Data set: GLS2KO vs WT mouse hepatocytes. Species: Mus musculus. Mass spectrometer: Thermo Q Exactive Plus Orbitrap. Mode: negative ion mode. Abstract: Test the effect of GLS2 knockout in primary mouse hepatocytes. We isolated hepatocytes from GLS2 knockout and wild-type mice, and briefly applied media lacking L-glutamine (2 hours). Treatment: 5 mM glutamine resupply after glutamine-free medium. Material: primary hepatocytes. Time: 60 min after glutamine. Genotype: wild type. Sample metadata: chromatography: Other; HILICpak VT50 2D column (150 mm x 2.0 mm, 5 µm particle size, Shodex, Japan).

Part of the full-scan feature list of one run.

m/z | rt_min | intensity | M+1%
182.9892 | 4.76 | 2.6e5 | -
157.0372 | 4.76 | 1.4e5 | 5
112.8633 | 4.76 | 9.6e4 | -
69.0096 | 4.76 | 6.4e4 | -
113.1093 | 4.76 | 6.0e4 | -
127.6023 | 4.76 | 3.8e4 | -
127.0516 | 4.77 | 1.8e5 | -
83.0253 | 4.77 | 7.3e4 | -
126.2137 | 4.77 | 3.8e4 | -
126.9521 | 4.79 | 3.9e4 | -
248.8438 | 4.80 | 1.1e5 | -
134.0476 | 4.82 | 1.7e5 | -
99.0091 | 4.82 | 7.7e4 | -
261.9603 | 4.87 | 7.2e4 | -
117.0561 | 4.88 | 4.8e4 | -
99.0091 | 4.90 | 6.7e4 | -
126.8852 | 4.90 | 5.8e4 | -
131.0353 | 4.90 | 4.6e4 | -
126.7599 | 4.93 | 1.4e5 | -
126.7592 | 4.94 | 2.2e5 | -
126.9258 | 4.94 | 5.3e4 | -
112.8633 | 4.96 | 4.9e4 | -
117.0562 | 4.96 | 4.0e4 | -
126.8854 | 4.97 | 8.8e4 | -
126.9251 | 4.97 | 8.1e4 | -
113.1086 | 4.99 | 7.2e4 | -
112.8630 | 4.99 | 6.7e4 | -
113.0247 | 5.05 | 5.4e4 | -
398.8568 | 5.06 | 7.4e4 | -
330.8687 | 5.06 | 5.6e4 | -
126.9514 | 5.06 | 4.3e4 | -
534.8313 | 5.06 | 3.9e4 | -
87.0090 | 5.08 | 2.4e5 | -
242.0653 | 5.08 | 1.5e5 | -
116.9349 | 5.08 | 1.1e5 | -
262.8806 | 5.08 | 1.0e5 | -
242.1769 | 5.08 | 7.6e4 | -
126.8853 | 5.08 | 5.5e4 | -
126.9261 | 5.09 | 5.9e4 | -
127.0522 | 5.10 | 1.1e5 | -
310.0531 | 5.12 | 6.9e4 | -
126.9258 | 5.12 | 6.0e4 | -
127.6027 | 5.12 | 5.8e4 | -
126.8843 | 5.12 | 4.4e4 | -
170.0440 | 5.13 | 6.8e4 | -
278.9720 | 5.13 | 3.8e4 | -
215.8384 | 5.15 | 2.6e5 | 1
316.7403 | 5.15 | 2.1e5 | -
341.9235 | 5.15 | 1.1e5 | 7
270.8130 | 5.15 | 8.7e4 | -
318.7385 | 5.15 | 7.7e4 | -
69.0096 | 5.15 | 7.0e4 | -
378.0412 | 5.15 | 4.2e4 | 9
112.8631 | 5.16 | 5.8e4 | -
127.6021 | 5.16 | 4.5e4 | -
160.0620 | 5.18 | 6.7e4 | -
102.0564 | 5.19 | 2.2e5 | -
142.9965 | 5.19 | 1.9e5 | -
225.0623 | 5.19 | 1.7e5 | -
83.0254 | 5.19 | 1.5e5 | -
144.0670 | 5.19 | 1.4e5 | 7
250.8410 | 5.19 | 1.4e5 | -
300.9225 | 5.19 | 1.3e5 | 7
302.1021 | 5.19 | 1.2e5 | 10
217.8365 | 5.19 | 1.1e5 | -
224.9037 | 5.19 | 9.3e4 | -
96.9604 | 5.19 | 8.8e4 | -
71.0141 | 5.19 | 8.7e4 | -
228.9948 | 5.19 | 8.6e4 | -
113.0248 | 5.19 | 8.4e4 | 5
158.0827 | 5.19 | 8.4e4 | -
161.0460 | 5.19 | 6.4e4 | -
85.0046 | 5.19 | 6.3e4 | -
173.1018 | 5.19 | 6.3e4 | -
112.0520 | 5.19 | 5.9e4 | -
142.0513 | 5.19 | 5.9e4 | -
187.1094 | 5.19 | 5.9e4 | -
126.2141 | 5.19 | 5.6e4 | -
76.0124 | 5.19 | 4.7e4 | -
198.0754 | 5.19 | 4.7e4 | -
116.9349 | 5.21 | 1.6e5 | -
143.0353 | 5.21 | 6.3e4 | -
343.9781 | 5.21 | 4.6e4 | -
126.5569 | 5.21 | 4.6e4 | 39
119.0354 | 5.22 | 9.4e4 | -
69.0097 | 5.22 | 7.6e4 | -
126.9521 | 5.22 | 6.8e4 | -
72.9933 | 5.22 | 4.2e4 | -
125.0183 | 5.22 | 3.8e4 | -
101.0247 | 5.24 | 2.4e5 | -
126.8586 | 5.24 | 6.5e4 | -
126.7602 | 5.25 | 1.4e5 | -
264.8180 | 5.25 | 6.7e4 | -
113.1086 | 5.25 | 6.1e4 | -
332.9232 | 5.26 | 1.3e5 | -
416.8852 | 5.26 | 5.5e4 | -
400.9114 | 5.26 | 4.3e4 | -
348.8973 | 5.28 | 2.0e5 | 6
584.8094 | 5.28 | 3.6e4 | -
432.8590 | 5.30 | 1.2e5 | 8
516.8201 | 5.30 | 1.1e5 | 9
600.7825 | 5.30 | 7.8e4 | 8
684.7474 | 5.30 | 4.5e4 | 10
768.7101 | 5.30 | 3.7e4 | 25
700.7210 | 5.31 | 1.0e5 | 13
616.7584 | 5.33 | 1.8e5 | 11
784.6838 | 5.33 | 7.0e4 | -
786.6819 | 5.33 | 4.8e4 | -
870.6443 | 5.33 | 3.7e4 | 21
634.7300 | 5.36 | 1.3e5 | 9
868.6462 | 5.36 | 4.7e4 | -
116.0721 | 5.38 | 8.1e4 | -
129.1094 | 5.39 | 1.6e5 | -
127.0515 | 5.39 | 5.6e4 | -
128.8102 | 5.41 | 2.3e5 | -
716.6947 | 5.41 | 1.8e5 | 12
214.9198 | 5.41 | 1.3e5 | -
800.6572 | 5.41 | 1.1e5 | 27
297.8867 | 5.41 | 1.1e5 | 24
884.6198 | 5.41 | 5.6e4 | 29
702.7190 | 5.41 | 5.2e4 | -
112.8632 | 5.41 | 5.1e4 | -
384.8415 | 5.41 | 4.3e4 | -
552.7632 | 5.41 | 3.9e4 | -
129.1102 | 5.42 | 9.8e4 | -
128.8111 | 5.44 | 9.0e4 | -
128.9396 | 5.45 | 3.7e4 | -
128.9806 | 5.45 | 3.7e4 | -
129.1094 | 5.50 | 1.2e5 | -
158.9706 | 5.50 | 6.9e4 | -
128.8101 | 5.51 | 9.4e4 | -
69.0096 | 5.53 | 6.2e4 | -
121.0299 | 5.61 | 7.6e4 | 7
124.9919 | 5.61 | 6.2e4 | -
83.0254 | 5.61 | 4.9e4 | -
126.7601 | 5.65 | 4.9e4 | -
172.9863 | 5.67 | 1.8e5 | 4
157.0123 | 5.70 | 7.7e4 | -
164.0722 | 5.73 | 4.1e4 | 16
69.0096 | 5.75 | 6.4e4 | -
126.7593 | 5.76 | 1.7e5 | -
128.8101 | 5.76 | 6.1e4 | -
102.9334 | 5.76 | 5.6e4 | -
171.0280 | 5.79 | 1.6e5 | 5
127.0513 | 5.81 | 1.7e5 | -
83.0254 | 5.81 | 7.7e4 | -
127.0524 | 5.85 | 4.4e4 | -
258.0393 | 5.90 | 6.0e4 | -
125.0184 | 5.93 | 8.0e4 | 9
126.8846 | 5.95 | 5.1e4 | -
126.9246 | 5.95 | 4.8e4 | -
130.0511 | 5.95 | 4.7e4 | -
126.9517 | 5.95 | 4.2e4 | -
178.0515 | 6.01 | 1.6e5 | -
126.8854 | 6.01 | 6.8e4 | -
96.9604 | 6.02 | 8.4e4 | -
126.9254 | 6.02 | 6.2e4 | -
148.9046 | 6.02 | 4.4e4 | -
146.9067 | 6.04 | 4.6e4 | -
102.0564 | 6.05 | 2.2e5 | 6
215.8383 | 6.05 | 1.5e5 | -
83.0254 | 6.05 | 1.1e5 | -
160.0620 | 6.05 | 8.9e4 | -
228.9948 | 6.05 | 8.0e4 | -
278.8547 | 6.05 | 5.1e4 | -
164.8786 | 6.05 | 4.3e4 | -
162.8807 | 6.05 | 4.1e4 | -
74.0250 | 6.05 | 4.0e4 | -
116.0357 | 6.05 | 3.7e4 | -
114.9366 | 6.07 | 2.5e5 | 2
148.0442 | 6.07 | 1.1e5 | 7
187.1094 | 6.07 | 6.4e4 | 11
85.0046 | 6.07 | 6.2e4 | -
242.0653 | 6.07 | 5.7e4 | -
126.8589 | 6.10 | 3.8e4 | -
126.7591 | 6.11 | 1.9e5 | -
316.7404 | 6.11 | 8.6e4 | -
264.8179 | 6.11 | 6.3e4 | -
126.8854 | 6.13 | 4.4e4 | -
126.9259 | 6.13 | 4.3e4 | -
276.8000 | 6.14 | 1.9e5 | -
127.0523 | 6.14 | 6.9e4 | -
217.8366 | 6.14 | 6.1e4 | -
126.9517 | 6.14 | 3.8e4 | -
327.9078 | 6.17 | 1.5e5 | -
142.9965 | 6.17 | 8.9e4 | -
126.7602 | 6.17 | 6.3e4 | -
552.8600 | 6.19 | 8.2e4 | -
416.8858 | 6.19 | 7.8e4 | -
484.8734 | 6.19 | 6.9e4 | -
620.8507 | 6.19 | 6.7e4 | -
688.8396 | 6.19 | 4.8e4 | -
262.8805 | 6.19 | 4.0e4 | -
672.8632 | 6.20 | 1.9e5 | 12
740.8518 | 6.20 | 1.9e5 | -
808.8399 | 6.20 | 1.5e5 | 19
876.8290 | 6.20 | 8.5e4 | 14
766.8607 | 6.22 | 9.5e4 | -
800.8538 | 6.22 | 9.4e4 | 26
834.8468 | 6.22 | 7.9e4 | -
